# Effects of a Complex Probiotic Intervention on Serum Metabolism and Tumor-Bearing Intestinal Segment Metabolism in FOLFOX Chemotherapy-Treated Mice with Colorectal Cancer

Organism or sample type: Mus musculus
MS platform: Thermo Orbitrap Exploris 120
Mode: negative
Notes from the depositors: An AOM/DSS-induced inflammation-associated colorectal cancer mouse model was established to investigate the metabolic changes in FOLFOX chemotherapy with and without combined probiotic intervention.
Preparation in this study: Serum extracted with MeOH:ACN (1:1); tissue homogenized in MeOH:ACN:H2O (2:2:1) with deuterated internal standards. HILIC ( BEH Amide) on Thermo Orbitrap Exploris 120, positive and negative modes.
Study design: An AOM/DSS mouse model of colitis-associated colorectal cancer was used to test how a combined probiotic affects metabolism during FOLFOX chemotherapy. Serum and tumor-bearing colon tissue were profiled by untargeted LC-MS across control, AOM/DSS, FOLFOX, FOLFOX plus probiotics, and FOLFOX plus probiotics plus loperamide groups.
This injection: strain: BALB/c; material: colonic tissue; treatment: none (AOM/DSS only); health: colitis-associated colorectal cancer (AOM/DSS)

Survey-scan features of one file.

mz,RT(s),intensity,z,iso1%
731.332,70,1.3e5,-,-
1017.010,70,1.2e5,-,-
1060.027,70,1.2e5,-,-
870.676,70,1.2e5,-,-
551.991,70,1.2e5,-,-
836.336,70,9.8e4,-,-
984.008,70,9.5e4,-,-
782.007,70,9.0e4,3,176
951.017,70,8.6e4,-,-
70.946,70,1.0e6,-,-
838.003,70,9.4e5,1,47
195.975,70,8.2e5,-,-
72.943,70,6.8e5,-,-
193.978,70,6.5e5,-,-
87.972,70,6.3e5,-,-
1052.013,70,6.0e5,1,44
836.006,70,5.8e5,1,72
836.672,70,5.7e5,1,15
944.010,70,5.6e5,1,71
694.665,70,5.2e5,-,-
693.999,70,4.6e5,-,-
1050.015,70,4.5e5,1,77
197.972,70,4.1e5,-,-
979.345,70,3.6e5,1,27
696.662,70,3.5e5,-,-
980.676,70,3.4e5,1,35
785.000,70,3.2e5,1,36
944.509,70,3.1e5,2,126
498.989,70,3.1e5,-,-
783.003,70,3.0e5,-,-
873.339,70,2.7e5,-,-
462.988,70,2.7e5,1,41
328.483,70,2.6e5,-,-
978.679,70,2.6e5,-,-
697.328,70,2.6e5,-,-
872.007,70,2.5e5,1,30
978.013,70,2.5e5,-,-
874.670,70,2.3e5,-,-
784.335,70,2.3e5,-,-
641.661,70,2.3e5,-,-
301.981,70,2.2e5,-,-
872.673,70,2.2e5,-,-
498.323,70,2.2e5,-,-
515.991,70,2.1e5,-,-
356.981,70,2.1e5,-,-
927.674,70,2.0e5,-,-
927.008,70,2.0e5,-,-
500.320,70,2.0e5,-,-
875.335,70,2.0e5,-,-
659.994,70,2.0e5,-,-
1054.676,70,1.9e5,-,-
730.000,70,1.9e5,-,-
926.341,70,1.9e5,-,-
802.002,70,1.9e5,-,-
1048.686,70,1.8e5,3,102
642.327,70,1.8e5,-,-
354.984,70,1.8e5,-,-
489.489,70,1.8e5,-,-
659.329,70,1.7e5,-,-
834.009,70,1.7e5,-,-
925.011,70,1.7e5,-,-
1080.011,70,1.6e5,-,-
983.337,70,1.6e5,-,-
1034.344,70,1.6e5,-,-
517.988,70,1.5e5,-,-
1032.346,70,1.5e5,-,-
642.994,70,1.5e5,-,-
1035.012,70,1.5e5,-,-
800.670,70,1.5e5,-,-
946.675,70,1.4e5,3,185
928.338,70,1.4e5,-,-
944.676,70,1.4e5,-,-
106.922,70,1.4e5,-,-
246.981,70,1.4e5,-,-
623.993,70,1.3e5,-,-
327.484,70,1.3e5,-,-
460.991,70,1.3e5,-,-
731.998,70,1.3e5,-,-
678.329,70,1.3e5,-,-
658.664,70,1.3e5,-,-
786.331,70,1.3e5,-,-
490.488,70,1.3e5,-,-
765.337,70,1.3e5,-,-
977.348,70,1.2e5,-,-
108.919,70,1.2e5,-,-
1076.516,70,1.2e5,2,98
1015.012,70,1.2e5,3,173
891.008,70,1.2e5,-,-
1064.026,70,1.2e5,-,-
918.504,70,1.1e5,1,83
461.989,70,1.1e5,-,-
606.326,70,1.1e5,-,-
383.483,70,1.1e5,-,-
197.021,70,1.1e5,-,-
847.345,70,1.1e5,-,-
766.669,70,1.0e5,-,-
517.323,70,9.5e4,-,-
698.660,70,9.2e4,-,-
553.323,70,9.1e4,-,-
553.990,70,8.9e4,-,-
513.994,70,8.7e4,-,-
491.486,70,8.0e4,-,-
870.011,70,7.9e4,-,-
91.966,70,7.6e4,-,-
837.337,71,5.7e5,-,-
695.330,71,4.6e5,-,-
89.969,71,4.4e5,-,-
144.969,71,3.9e5,-,-
693.334,71,3.6e5,-,-
123.949,71,3.1e5,-,-
499.654,71,2.9e5,-,-
125.946,71,2.9e5,-,-
329.481,71,2.8e5,-,-
330.480,71,2.7e5,-,-
355.983,71,2.4e5,-,-
1014.680,71,2.3e5,-,-
942.012,71,2.2e5,2,82
692.667,71,2.1e5,-,-
1049.351,71,2.1e5,1,38
836.506,71,2.1e5,-,-
409.984,71,2.0e5,-,-
783.669,71,1.9e5,-,-
834.675,71,1.9e5,3,91
497.657,71,1.8e5,-,-
248.979,71,1.8e5,-,-
250.976,71,1.8e5,-,-
677.662,71,1.7e5,-,-
1033.680,71,1.7e5,-,-
623.327,71,1.6e5,-,-
303.978,71,1.6e5,-,-
925.677,71,1.6e5,-,-
407.987,71,1.6e5,-,-
945.341,71,1.6e5,-,-
1013.350,71,1.6e5,-,-
678.994,71,1.5e5,-,-
331.478,71,1.5e5,-,-
660.661,71,1.5e5,-,-
1048.019,71,1.4e5,-,-
1052.343,71,1.4e5,3,213
382.484,71,1.4e5,-,-
357.980,71,1.4e5,-,-
640.330,71,1.4e5,-,-
516.657,71,1.3e5,-,-
605.660,71,1.3e5,-,-
99.962,71,1.2e5,-,-
947.503,71,1.2e5,2,136
1018.674,71,1.2e5,-,-
127.943,71,1.1e5,-,-
1011.760,71,1.1e5,2,120
1103.019,71,1.1e5,-,-
800.005,71,1.1e5,-,-
408.987,71,1.1e5,-,-
411.982,71,1.0e5,-,-
661.326,71,1.0e5,-,-
1105.516,71,1.0e5,2,125
657.997,71,9.3e4,-,-
588.658,71,8.9e4,-,-
1031.016,71,8.8e4,-,-
837.504,72,2.7e5,1,81
802.668,72,1.5e5,-,-
692.002,72,1.3e5,-,-
676.331,72,1.2e5,-,-
339.209,72,1.0e5,-,-
1016.678,72,2.2e5,-,-
1014.014,72,1.8e5,-,-
1105.016,72,1.7e5,-,-
697.993,72,1.7e5,-,-
640.995,72,1.5e5,-,-
943.757,72,1.3e5,-,-
1079.512,72,1.2e5,-,-
848.011,72,1.1e5,-,-
1107.015,72,1.0e5,-,-
874.336,72,8.0e4,-,-
945.507,73,3.0e5,-,-
1092.763,73,9.1e4,-,-
945.754,74,1.5e5,-,-
1051.680,74,1.2e5,-,-
410.086,74,4.1e5,-,-
279.011,74,3.9e5,-,-
128.892,74,3.2e5,-,-
130.889,74,3.2e5,-,-
215.032,74,1.8e5,-,-
317.224,74,1.2e5,-,-
191.019,75,9.0e5,-,-
75.008,75,8.9e5,-,-
259.022,75,7.9e5,-,-
340.079,75,7.8e5,-,-
96.922,75,7.8e5,-,-
369.227,75,7.8e5,-,-
182.929,75,7.6e5,-,-
405.203,75,7.1e5,-,-
163.840,75,6.5e5,-,-
223.996,75,5.8e5,-,-
321.094,75,5.8e5,-,-
92.025,75,5.6e5,-,-
311.023,75,5.6e5,-,-
112.895,75,5.6e5,-,-
172.004,75,5.5e5,-,-
140.986,75,5.4e5,-,-
257.067,75,5.3e5,-,-
